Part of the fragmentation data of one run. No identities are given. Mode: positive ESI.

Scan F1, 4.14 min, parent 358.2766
106.0675:6.9; 134.0622:12.6; 162.0576:100.0; 180.0688:55.1

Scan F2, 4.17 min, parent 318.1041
123.0466:100.0; 136.0429:14.7; 146.0631:14.8; 150.0935:16.4;
154.0511:22.0; 199.0901:15.9; 211.0894:14.1; 227.0830:13.0;
241.0699:16.4; 255.0821:35.4; 273.0929:12.9; 282.1085:17.0;
283.0756:84.6; 284.0793:14.7; 301.0852:53.3; 301.1590:16.3;
302.0929:23.2; 316.2876:62.9

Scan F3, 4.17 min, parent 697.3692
155.0707:3.3; 165.0602:3.2; 180.0689:3.5; 182.0817:4.9;
204.0825:3.0; 229.1232:2.9; 251.1121:3.2; 273.1246:3.1;
317.1179:4.0; 323.1151:3.0; 325.1163:2.9; 333.1410:2.9;
371.1954:3.2; 382.1930:3.2; 437.1643:3.4; 472.2289:3.1;
661.1675:2.9; 697.3759:100.0

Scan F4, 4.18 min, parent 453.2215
130.0671:13.9; 134.0619:12.0; 150.0576:100.0; 152.0722:27.8;
159.0952:26.9; 162.0594:11.3; 180.0681:13.5; 180.1010:12.2;
255.0857:11.9; 281.1331:48.8; 282.1388:12.3; 287.1442:29.6;
390.1134:11.6; 418.1112:58.2; 419.1184:12.6; 435.1255:12.8;
436.1235:57.6; 437.1269:22.3

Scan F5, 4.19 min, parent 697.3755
120.0828:10.5; 133.0851:9.0; 180.0687:11.2; 180.1050:12.2;
181.0573:9.2; 197.0865:13.1; 201.1292:10.1; 213.0816:11.5;
217.0862:10.8; 237.0767:10.6; 245.1057:9.9; 300.0985:9.5;
317.1212:21.0; 318.1258:10.9; 343.0906:12.3; 441.2091:10.5;
474.2318:15.2; 697.3769:100.0

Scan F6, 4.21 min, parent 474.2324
281.0970:8.0; 299.1077:77.1; 300.1104:15.8; 317.1189:100.0;
318.1206:19.2

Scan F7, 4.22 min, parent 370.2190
120.0858:12.6; 124.0778:16.5; 134.0606:13.5; 138.0926:51.0;
215.1212:13.9; 216.1073:21.5; 227.1222:39.9; 228.1256:13.5;
229.1365:98.8; 230.1221:22.1; 230.1315:22.6; 233.1283:19.8;
256.0994:13.2; 333.0914:100.0; 334.0919:25.3; 351.1050:60.9;
352.1089:15.5; 352.2097:18.0

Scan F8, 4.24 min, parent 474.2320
281.0957:8.6; 299.1075:86.0; 300.1103:17.6; 317.1180:100.0;
318.1210:20.3

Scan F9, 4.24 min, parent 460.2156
126.0934:5.6; 281.0956:7.9; 299.1077:96.4; 300.1089:20.2;
317.1184:100.0; 318.1196:22.5; 460.2148:6.1

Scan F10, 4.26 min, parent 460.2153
126.0926:4.5; 281.0954:10.7; 299.1071:98.4; 300.1078:20.5;
317.1177:100.0; 318.1180:19.0

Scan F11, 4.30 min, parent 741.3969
130.0473:9.9; 136.0765:9.5; 159.0748:9.3; 169.0968:9.4;
230.1217:9.0; 261.1042:11.2; 305.1867:12.8; 317.1182:17.1;
318.1186:9.4; 322.1796:9.9; 366.1893:8.9; 392.0913:9.0;
410.1088:34.7; 418.1439:8.9; 460.2154:16.8; 472.1835:9.0;
630.2032:10.3; 741.4003:100.0

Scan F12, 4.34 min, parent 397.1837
117.0715:6.9; 118.0675:20.6; 130.0672:4.7; 131.0748:5.4;
144.0828:8.1; 146.0981:5.7; 164.0729:17.1; 190.0897:89.3;
191.0920:9.5; 351.1775:100.0; 352.1787:19.2; 397.1824:6.2

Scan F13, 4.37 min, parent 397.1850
117.0715:8.0; 118.0674:23.2; 130.0665:5.4; 131.0745:6.1;
144.0828:7.9; 146.0980:8.1; 162.0925:4.0; 164.0725:19.5;
190.0897:96.3; 191.0915:11.4; 351.1775:100.0; 352.1783:24.0;
397.1810:6.6

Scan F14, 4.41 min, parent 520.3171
120.0811:39.0; 129.1025:29.4; 143.1189:38.2; 148.0398:31.7;
166.0511:35.9; 171.1131:55.8; 180.1055:31.0; 204.1357:25.7;
227.1055:66.2; 254.0686:24.9; 270.1826:33.8; 282.0616:24.2;
318.1813:43.3; 466.1092:50.6; 484.1224:100.0; 502.1355:95.3;
503.1328:37.8; 504.1147:27.2

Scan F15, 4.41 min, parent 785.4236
120.0798:23.1; 141.0519:26.5; 208.0636:20.4; 213.1195:21.7;
230.1515:24.6; 235.1044:28.7; 252.1792:19.8; 304.1624:19.8;
330.1945:21.5; 397.1664:23.0; 397.2078:21.1; 398.7090:23.0;
488.2804:20.0; 559.1815:20.0; 663.3008:20.4; 783.1924:20.0;
783.3497:20.0; 785.4257:100.0

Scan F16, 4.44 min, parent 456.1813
129.1026:72.5; 162.0558:47.5; 178.0516:42.2; 180.0663:77.1;
180.1013:60.4; 199.1812:49.4; 229.1552:37.6; 299.1014:49.6;
400.0559:100.0; 403.1279:36.8; 418.0742:73.0; 420.1216:47.5;
420.1649:42.2; 421.1463:51.2; 438.1274:50.4; 438.1542:39.5;
439.1544:86.8; 440.1596:37.8

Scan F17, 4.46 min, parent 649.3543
110.0723:15.8; 120.0825:15.8; 128.0700:10.0; 166.0509:14.6;
173.0984:11.6; 180.0988:22.2; 181.1106:10.5; 261.1230:11.1;
274.1445:10.3; 279.1347:9.8; 301.1783:9.8; 332.1663:10.2;
361.1427:11.9; 436.1866:10.8; 470.1537:11.5; 494.1485:10.5;
520.2623:12.2; 649.3551:100.0

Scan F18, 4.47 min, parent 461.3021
120.0816:25.0; 154.0551:20.1; 166.0874:52.4; 167.0973:24.1;
180.1055:25.0; 218.0479:22.6; 227.1694:22.1; 299.1009:44.6;
304.1586:18.7; 317.1143:100.0; 318.1151:29.0; 346.2354:18.7;
415.2987:26.6; 428.0922:59.3; 443.1016:18.7; 446.0982:50.5;
446.3203:22.2; 461.3042:61.4

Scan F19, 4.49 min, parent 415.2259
120.0804:92.9; 127.0885:31.1; 129.1054:31.3; 143.1180:50.0;
144.0798:32.9; 159.0912:64.0; 165.0581:46.2; 170.0561:41.1;
180.1018:66.6; 207.0682:48.2; 215.1338:29.6; 242.0810:41.8;
273.1202:100.0; 274.1200:40.9; 277.1245:38.0; 288.1223:42.7;
378.1230:30.0; 413.1900:38.4

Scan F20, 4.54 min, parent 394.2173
118.0670:8.6; 124.0758:11.7; 138.0918:7.7; 146.0984:4.8;
150.0917:4.9; 164.0710:6.0; 166.0854:4.5; 180.1020:98.1;
181.1056:13.5; 190.0863:26.2; 212.1083:10.3; 241.0971:5.2;
259.1070:9.7; 272.1279:100.0; 273.1282:5.5; 303.1716:8.6;
351.1707:35.7; 381.1792:5.6

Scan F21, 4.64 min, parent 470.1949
150.0550:58.2; 180.1025:34.7; 251.0868:20.0; 299.0988:18.3;
301.1613:23.0; 317.1151:22.0; 329.1100:24.6; 347.1334:19.4;
392.1642:19.1; 402.1394:32.0; 420.1588:100.0; 421.1636:42.2;
432.1294:51.0; 433.1284:19.7; 438.1653:57.7; 439.1739:26.7;
450.1278:19.6; 468.1440:24.9

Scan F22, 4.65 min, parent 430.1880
107.0488:18.3; 130.0641:14.5; 133.0643:66.6; 134.0698:15.5;
136.0364:21.7; 139.0602:13.6; 180.1026:45.7; 181.1073:16.7;
188.0710:14.3; 199.1802:12.0; 266.0983:12.1; 268.0950:65.0;
269.0994:16.1; 273.1226:54.8; 274.1298:15.7; 280.1049:12.5;
286.1080:100.0; 287.1106:16.6

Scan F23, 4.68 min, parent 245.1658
134.0284:22.0; 135.0333:49.7; 144.0456:35.0; 144.0848:32.2;
145.0677:21.5; 154.0703:21.8; 155.0575:26.9; 172.0763:83.2;
173.0630:46.9; 181.0951:22.2; 183.0441:28.1; 184.0717:30.1;
187.0901:29.6; 198.0540:29.4; 200.0685:100.0; 202.0879:32.4;
228.0670:97.9; 229.0655:21.1

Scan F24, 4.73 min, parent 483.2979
120.0813:40.1; 135.0784:46.8; 136.0764:45.6; 147.0833:42.5;
154.0515:40.7; 159.1166:48.3; 161.0986:50.5; 161.1338:45.0;
171.1153:44.6; 180.1039:100.0; 187.1472:48.0; 189.1256:46.6;
197.1292:40.5; 203.1448:40.5; 244.1270:39.5; 360.1829:50.1;
464.1505:93.8; 466.1596:42.1

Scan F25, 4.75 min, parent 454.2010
167.0942:9.6; 180.1006:25.9; 255.1151:12.7; 283.1055:10.9;
310.1321:12.8; 311.1056:95.6; 312.1083:65.4; 313.1161:13.5;
314.1288:11.7; 329.1157:68.3; 330.1231:100.0; 331.1242:22.6;
350.0919:10.3; 368.1012:16.5; 377.1885:9.7; 401.0430:24.1;
419.0559:25.9; 454.2067:15.9

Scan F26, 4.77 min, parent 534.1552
120.0821:6.6; 148.0407:4.6; 178.0502:6.5; 180.1028:21.8;
207.1044:4.2; 232.0745:4.3; 233.0571:5.6; 345.0916:42.0;
346.0945:15.2; 347.0944:5.0; 363.0995:100.0; 364.1021:23.3;
365.1106:5.6; 381.1115:76.9; 382.1136:17.6; 383.1143:5.0;
532.2368:4.7

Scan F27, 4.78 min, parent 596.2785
157.1339:4.4; 166.0527:4.4; 180.0656:4.2; 180.1037:18.0;
181.1032:4.6; 200.0491:4.4; 229.1558:4.1; 246.0850:4.3;
274.0918:7.8; 292.0972:100.0; 293.1001:15.3; 293.1448:4.7;
294.0991:5.9; 425.0650:5.3

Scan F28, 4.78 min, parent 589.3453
113.0629:42.3; 120.0797:52.0; 126.0911:43.3; 129.1028:43.7;
133.0866:49.9; 137.0537:34.3; 166.0526:35.0; 177.1120:35.2;
180.1030:100.0; 201.1225:41.8; 215.1442:34.5; 303.1588:43.5;
305.1870:41.4; 367.1017:42.1; 385.0952:35.9; 396.1566:35.0;
468.2185:34.5; 571.2479:36.4

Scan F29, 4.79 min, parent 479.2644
120.0816:4.8; 164.0352:4.3; 180.1044:41.8; 181.1027:7.9;
305.1904:4.7; 370.0888:4.0; 380.1176:4.3; 385.0471:4.8;
424.0934:7.2; 442.1068:100.0; 443.1097:44.7; 444.1118:7.5;
460.1181:69.3; 461.1195:32.6; 462.1265:4.5

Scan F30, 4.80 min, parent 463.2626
110.0730:9.4; 116.0720:12.9; 120.0816:18.4; 156.0810:10.2;
157.1292:8.1; 162.0929:8.4; 180.1028:35.5; 181.1062:8.1;
207.1151:100.0; 208.1170:16.3; 230.1561:7.9; 235.1114:32.6;
236.1202:8.5; 294.1397:9.2; 317.1161:9.5; 322.1304:7.9;
426.1488:7.8; 428.0875:7.1

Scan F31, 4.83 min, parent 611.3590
110.0709:23.7; 120.0818:19.7; 124.0781:25.9; 126.0954:19.7;
133.0869:41.7; 166.0525:19.3; 180.1042:51.8; 181.1062:20.7;
239.1517:17.5; 345.1845:97.9; 444.2184:19.8; 470.2719:100.0;
471.2798:44.7; 472.2806:17.3; 486.2676:64.7; 487.2738:18.3;
609.2363:19.1; 611.3533:85.4

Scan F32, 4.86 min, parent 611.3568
120.0818:28.7; 129.1048:31.6; 180.1025:100.0; 181.1102:23.4;
201.1049:26.0; 227.1119:28.0; 242.1618:25.2; 254.1510:24.9;
264.0903:24.7; 301.1752:28.1; 306.0773:26.9; 318.1830:24.0;
345.1869:55.0; 470.2791:32.9; 486.2690:36.7; 609.2697:26.1;
609.3262:30.7; 611.3485:33.6

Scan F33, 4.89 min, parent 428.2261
120.0827:27.1; 138.0932:17.6; 167.0930:16.7; 180.1035:24.9;
187.1086:13.0; 225.1072:12.8; 242.1302:65.1; 243.1159:68.1;
244.1176:12.7; 255.1152:100.0; 256.1161:15.3; 273.1268:93.7;
285.1232:14.2; 302.1520:17.7; 303.1409:28.5; 304.1412:15.9;
350.1864:16.5; 368.2007:27.7

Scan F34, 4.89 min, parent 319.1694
108.0807:18.2; 121.0706:16.3; 124.0780:18.8; 134.0640:41.6;
135.1142:16.7; 148.0417:16.9; 148.0765:100.0; 150.0951:16.4;
152.0387:18.3; 159.1165:16.1; 166.0890:49.1; 175.1170:15.7;
176.0716:24.7; 180.1039:24.6; 194.0857:63.5; 229.0555:16.4;
300.0946:16.1; 317.2157:15.7

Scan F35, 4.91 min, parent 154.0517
97.9905:7.7; 103.0582:8.6; 105.0717:19.7; 108.0467:100.0;
109.0285:9.6; 109.0483:14.5; 122.0130:9.6; 133.9988:10.4;
136.0400:79.8; 137.0437:9.4; 138.0651:7.0; 147.0834:7.3;
154.0543:16.5

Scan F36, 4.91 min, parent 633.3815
120.0824:10.5; 133.0884:11.5; 166.0871:6.4; 180.1037:8.0;
185.1686:14.7; 191.1223:7.9; 213.1624:19.9; 219.1222:7.8;
237.1251:8.0; 273.1291:5.6; 326.2491:9.3; 329.1627:6.6;
343.1703:60.6; 344.1775:100.0; 396.2175:6.5; 468.2585:6.4;
469.2667:25.5; 512.2459:13.5

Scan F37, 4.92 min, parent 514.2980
129.1098:16.5; 164.0302:25.1; 180.1038:83.3; 206.0898:15.7;
208.0954:16.2; 210.1158:30.7; 226.1223:32.2; 252.1142:19.2;
267.1203:17.5; 272.0652:16.1; 336.1049:19.9; 389.2147:100.0;
390.2180:17.3; 412.1469:17.3; 497.1962:20.7; 498.1868:16.2;
512.2543:18.3; 514.3004:54.3

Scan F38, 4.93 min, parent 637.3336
180.1055:6.7; 343.1711:41.4; 344.1783:100.0; 345.1809:22.5;
346.1843:4.3; 469.2656:21.2; 470.2686:8.6; 512.2485:13.9;
513.2519:5.0; 637.3347:29.7

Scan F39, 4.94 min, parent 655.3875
107.0515:14.5; 129.1051:14.8; 133.0898:37.2; 148.0782:14.2;
168.1013:15.5; 177.0533:14.8; 177.1109:22.2; 180.1038:49.6;
213.1235:14.8; 269.1516:14.7; 305.1899:18.2; 334.1032:14.8;
345.1756:13.4; 438.2045:24.6; 454.1919:15.1; 456.2209:100.0;
457.2279:20.9; 653.3237:13.8

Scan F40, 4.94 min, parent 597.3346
136.0477:11.3; 154.0546:13.4; 166.0886:16.4; 168.1021:10.8;
180.1035:100.0; 181.1062:11.4; 188.0705:11.0; 217.1228:12.0;
275.1437:20.9; 291.1360:11.2; 293.1595:17.9; 294.1545:12.6;
299.1045:22.5; 306.1863:12.2; 309.1400:14.2; 434.2399:35.3;
452.1551:14.6; 453.1601:11.7

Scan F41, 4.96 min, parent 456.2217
108.0830:15.0; 126.0934:10.2; 146.0258:4.0; 150.0933:13.0;
164.0364:4.1; 168.1046:46.4; 169.1080:5.6; 275.1808:7.3;
285.1285:38.4; 286.1324:9.1; 295.1115:8.9; 313.1242:100.0;
314.1261:19.3; 331.1349:46.7; 332.1374:9.9; 438.2108:40.2;
439.2125:13.2; 456.2215:68.7

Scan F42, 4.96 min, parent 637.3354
180.1043:20.5; 271.1481:4.2; 305.1924:5.1; 329.1563:4.5;
343.1696:37.7; 344.1785:100.0; 345.1809:18.6; 346.1806:5.9;
469.2657:17.9; 470.2695:8.7; 512.2499:15.7; 513.2615:5.5;
637.3386:37.4

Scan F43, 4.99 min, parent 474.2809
136.0899:16.1; 168.1062:6.0; 170.0941:6.9; 180.1046:9.9;
182.0956:100.0; 183.0961:11.0; 474.2809:16.1

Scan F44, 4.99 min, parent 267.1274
130.0666:10.5; 131.0867:10.7; 133.0739:11.1; 147.0797:10.3;
148.0404:13.5; 151.0365:12.1; 157.1056:14.7; 161.1013:13.3;
165.0567:100.0; 166.0600:16.4; 185.0965:10.8; 187.1493:15.4;
189.0969:18.5; 193.0531:10.6; 203.1090:17.4; 207.1002:21.2;
221.1179:13.2; 231.1385:13.0

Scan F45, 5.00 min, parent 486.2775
138.0937:14.6; 145.1118:13.5; 168.1076:14.5; 180.1057:65.0;
181.1064:18.5; 182.0935:16.5; 196.1095:17.2; 202.0969:18.6;
243.0903:29.2; 247.1124:13.2; 303.1735:12.8; 345.1519:20.5;
359.1997:26.4; 361.1924:100.0; 362.1982:26.6; 378.1581:18.8;
379.1650:14.1; 486.2821:21.0

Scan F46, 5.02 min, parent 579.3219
180.1024:100.0; 181.1054:13.3; 275.1410:10.4; 305.1859:5.2

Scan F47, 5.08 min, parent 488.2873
110.0704:6.8; 160.0870:4.1; 178.0964:24.1; 180.1022:12.1;
184.1075:5.9; 196.1069:100.0; 197.1109:9.8; 451.1075:9.6;
469.1089:5.1; 488.2850:20.4

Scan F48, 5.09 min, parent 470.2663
126.0914:4.8; 166.0853:8.9; 180.1013:5.3; 285.1590:4.7;
344.1727:6.2; 345.1817:100.0; 346.1842:17.4; 470.2659:45.3

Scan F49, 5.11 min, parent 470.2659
126.0911:5.7; 166.0857:13.8; 180.1013:6.8; 285.1600:5.0;
344.1731:5.9; 345.1813:100.0; 346.1838:20.0; 435.1552:4.9;
470.2662:42.1

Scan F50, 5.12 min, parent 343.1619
120.0812:66.0; 137.0594:44.0; 146.0260:71.4; 150.0892:39.4;
162.0937:100.0; 163.0791:48.3; 165.1071:38.6; 172.1084:42.5;
174.0203:39.8; 188.1644:53.3; 211.1226:44.8; 268.0958:38.6;
272.1589:45.5; 281.0859:44.8; 298.1295:39.8; 307.1180:42.1;
325.0788:37.8; 341.1804:41.7

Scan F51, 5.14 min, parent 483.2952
111.0816:22.5; 137.1319:19.7; 149.1304:18.3; 159.1166:28.4;
171.1181:17.5; 173.1303:22.5; 211.1477:17.2; 213.1632:16.9;
239.1784:26.9; 309.2216:19.5; 341.2491:26.0; 351.2305:18.2;
369.2424:47.7; 387.2551:100.0; 388.2555:29.2; 411.2525:26.1;
429.2613:19.7; 447.2700:24.7

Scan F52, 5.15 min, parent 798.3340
133.0854:12.7; 166.0865:13.8; 180.1028:16.0; 204.0680:15.5;
283.1050:31.3; 301.1164:100.0; 302.1195:13.3; 369.1448:9.9;
385.1388:10.6; 460.1472:39.8; 461.1495:10.1; 474.1683:13.5;
492.1707:17.9; 493.1923:9.9; 625.2293:12.1; 766.3088:76.8;
767.3124:32.0; 798.3286:23.6

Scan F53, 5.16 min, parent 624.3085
126.0910:4.7; 180.1013:100.0; 181.1048:11.8; 305.1815:5.4;
311.1390:5.7; 313.1559:4.6; 319.1274:4.1; 339.1290:6.1;
452.2168:5.9; 540.0004:6.8; 622.0284:24.6

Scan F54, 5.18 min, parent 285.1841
105.0692:21.6; 107.0837:23.6; 119.0830:22.4; 124.1119:33.6;
167.0859:25.1; 170.9934:22.2; 177.1626:29.3; 183.1152:20.4;
197.1266:30.7; 205.1584:25.6; 212.0992:22.0; 213.1015:18.5;
222.0695:22.2; 231.0146:24.5; 239.1813:30.5; 241.1317:20.9;
269.1295:100.0; 270.1313:31.4

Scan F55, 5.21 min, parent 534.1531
150.0954:19.1; 162.1025:21.7; 168.1027:20.0; 180.1009:100.0;
201.0540:18.4; 337.0852:25.0; 363.1009:24.8; 381.1227:18.6;
392.1170:18.4; 407.1792:19.0; 480.1104:30.6; 496.1022:19.4;
498.1283:70.4; 499.1380:19.5; 516.1363:86.7; 517.1583:22.7;
518.1441:19.2; 534.1497:59.6

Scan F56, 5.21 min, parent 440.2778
93.0684:30.6; 98.0993:30.6; 120.0803:45.3; 125.0229:29.6;
135.0315:28.9; 137.0611:38.8; 165.0499:30.4; 173.0818:29.4;
180.1022:71.8; 187.0806:42.9; 228.1351:91.3; 235.1072:30.8;
245.1609:55.9; 254.1180:100.0; 272.1309:44.8; 315.1330:59.0;
396.2818:39.5; 423.0863:37.8

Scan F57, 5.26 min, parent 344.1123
105.0699:17.8; 123.0433:100.0; 124.0461:13.6; 136.0372:15.4;
148.0767:17.2; 149.0609:28.4; 193.0838:17.3; 202.0751:12.7;
204.0660:24.2; 214.1130:25.1; 222.0743:16.3; 222.1092:15.4;
238.1182:27.9; 251.1101:14.1; 269.1226:19.5; 274.1306:16.7;
287.1380:51.8; 326.1030:14.6

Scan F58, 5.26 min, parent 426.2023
137.0622:59.1; 150.0899:33.3; 163.0912:34.3; 166.0438:36.0;
180.1020:100.0; 186.0523:33.1; 208.0584:72.6; 209.0637:34.8;
218.0822:39.0; 222.0305:36.8; 250.1555:42.2; 254.0597:65.2;
347.1165:41.7; 350.0852:37.5; 376.1654:83.6; 377.1617:45.8;
394.1837:64.9; 426.1998:33.1

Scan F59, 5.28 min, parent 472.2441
124.0755:5.6; 168.0647:7.4; 180.1016:100.0; 181.1042:11.2;
303.1693:17.6; 347.1599:17.3; 469.1612:5.8; 470.1585:4.9

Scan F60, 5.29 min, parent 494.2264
104.1068:4.6; 124.9977:9.0; 180.1021:12.8; 184.0724:100.0;
185.0738:5.3; 202.0835:23.4; 325.1497:4.4; 327.1652:4.1;
339.1071:5.4; 369.1296:4.0; 398.3401:54.7; 399.3486:11.7;
474.3571:7.8; 476.1129:4.5; 476.1515:4.2; 494.2289:10.8

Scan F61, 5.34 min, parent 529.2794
130.0652:100.0; 131.0683:12.4; 166.0873:4.7; 168.0996:5.8;
180.1000:8.9; 261.1213:8.9; 273.1218:39.1; 274.1245:14.1;
275.1367:24.0; 276.1377:5.2; 400.2225:62.2; 401.2252:25.0;
496.1110:4.0

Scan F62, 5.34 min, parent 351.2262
122.0974:55.7; 123.0954:27.0; 126.0907:18.5; 145.1045:18.5;
148.1126:32.1; 164.0323:17.1; 166.1228:92.8; 167.1219:18.9;
180.0990:64.3; 181.1102:17.6; 190.1241:19.8; 208.1322:29.8;
223.0892:19.1; 226.1415:100.0; 227.1495:26.9; 233.0793:20.3;
245.1208:17.0; 291.2091:22.7

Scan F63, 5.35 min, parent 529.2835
130.0654:100.0; 131.0682:11.8; 148.1106:8.5; 166.0887:4.3;
168.1026:6.4; 175.1231:7.7; 180.1008:12.4; 257.1315:4.9;
273.1226:19.9; 274.1285:5.8; 275.1390:23.8; 276.1418:4.2;
400.2231:55.2; 401.2256:16.0; 529.2823:5.4

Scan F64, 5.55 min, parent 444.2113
109.1041:20.3; 136.0393:47.9; 136.0747:15.6; 145.1003:19.6;
161.1293:23.7; 180.1005:32.2; 232.0602:16.7; 235.1476:18.7;
243.0869:19.1; 273.2180:36.2; 275.0792:16.0; 311.1033:30.6;
323.1457:19.0; 428.1556:18.5; 428.3139:100.0; 429.1351:23.2;
429.3230:21.5; 430.3333:28.7

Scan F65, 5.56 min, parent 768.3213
111.0475:14.3; 126.0927:13.1; 148.0608:13.8; 155.0703:18.2;
168.1006:24.1; 180.1032:40.5; 293.1824:14.1; 301.1156:100.0;
302.1235:15.8; 305.1376:17.4; 311.1368:41.7; 434.1719:84.6;
435.1805:28.1; 451.2023:14.3; 615.1522:17.1; 724.3360:90.1;
725.3480:27.0; 726.3422:13.2

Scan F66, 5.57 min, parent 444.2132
120.0864:19.4; 121.0623:17.0; 130.0644:16.8; 137.0596:35.4;
150.0887:13.9; 156.1042:21.2; 161.1337:13.5; 165.0903:15.5;
180.1016:16.1; 237.0907:14.7; 241.0956:18.8; 243.0806:16.8;
255.2127:21.2; 256.0677:13.8; 273.2127:16.3; 317.1112:15.6;
428.3197:36.4; 430.3322:100.0

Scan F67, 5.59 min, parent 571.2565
130.0653:62.6; 131.0693:6.6; 138.0924:6.6; 167.0899:5.4;
180.1025:15.3; 299.1029:26.2; 300.1053:8.6; 305.1151:7.6;
317.1121:100.0; 318.1178:16.0; 319.1252:12.4; 398.2077:5.9;
426.2062:11.7; 427.2126:5.4; 444.2120:34.2; 536.1118:5.4;
554.1205:8.7; 556.0983:6.9

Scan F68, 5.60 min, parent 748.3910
155.0716:5.8; 180.1015:100.0; 181.1040:15.6; 303.1710:5.8;
305.1843:12.3; 444.2163:6.9; 468.2571:5.7; 593.3306:4.8

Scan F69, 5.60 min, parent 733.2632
155.0708:45.5; 177.0539:40.0; 180.1012:73.6; 480.2206:45.0;
489.1489:85.3; 490.1524:67.7; 491.1559:49.0; 573.1565:35.2;
591.1663:59.6; 592.1834:33.6; 605.3015:75.8; 606.3039:57.1;
613.2122:38.5; 614.2195:38.2; 615.2062:40.6; 715.2425:36.0;
730.3827:91.2; 731.3823:100.0

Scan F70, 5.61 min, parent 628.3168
161.1333:19.0; 168.1039:18.4; 179.0701:29.4; 180.1018:35.4;
196.0959:16.5; 281.2235:40.2; 299.2355:29.6; 317.2504:18.6;
397.2073:39.8; 398.2108:27.1; 399.2612:16.5; 470.3252:26.5;
488.3368:100.0; 489.3393:57.2; 548.3562:45.7; 549.3635:18.2;
568.2980:20.8; 628.3152:30.5

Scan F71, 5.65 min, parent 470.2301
91.0515:6.1; 137.1022:6.0; 159.1161:6.3; 161.1353:5.9;
163.0747:7.5; 166.0901:9.8; 168.1004:5.7; 180.1010:24.8;
181.0497:6.3; 185.0938:6.6; 301.1808:22.7; 302.1852:7.9;
319.1863:7.1; 345.1450:100.0; 346.1499:20.3; 434.1169:12.0;
452.1318:8.1; 468.3077:7.4

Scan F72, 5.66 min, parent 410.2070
168.1056:16.9; 180.0999:19.4; 182.0954:20.9; 185.0972:18.4;
187.1216:15.3; 189.0434:16.2; 231.1259:14.5; 240.1216:24.4;
243.1091:21.8; 251.0915:19.4; 267.1131:100.0; 268.1173:58.4;
285.1231:55.9; 286.1283:71.4; 286.1707:26.5; 287.1349:18.6;
288.1227:34.0; 377.1363:17.2

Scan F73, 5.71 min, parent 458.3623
95.0508:41.3; 112.0741:38.0; 145.1016:40.3; 174.0966:33.6;
175.0735:33.1; 175.1118:39.4; 180.1029:61.2; 207.1133:49.4;
211.1482:34.6; 226.1728:34.4; 227.1785:100.0; 228.1804:34.2;
248.1192:37.1; 307.2055:38.8; 317.1487:45.4; 351.1945:33.5;
361.1714:36.3; 439.2195:39.6

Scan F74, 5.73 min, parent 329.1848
121.0626:10.7; 122.0949:8.8; 136.0390:11.8; 148.8998:7.6;
154.0493:9.9; 159.0818:9.5; 178.0465:9.4; 185.0998:8.2;
200.1058:8.8; 203.0720:8.0; 204.0989:10.1; 235.0846:7.4;
253.1095:9.2; 254.1289:7.1; 287.1324:8.9; 312.0891:9.6;
312.1590:7.3; 329.1858:100.0

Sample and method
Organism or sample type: Homo sapiens
Instrument: maXis
Study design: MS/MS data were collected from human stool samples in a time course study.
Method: maXis instrument, MS/MS
Material: stool
Data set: Human Stool Study from Human Stool
Accession: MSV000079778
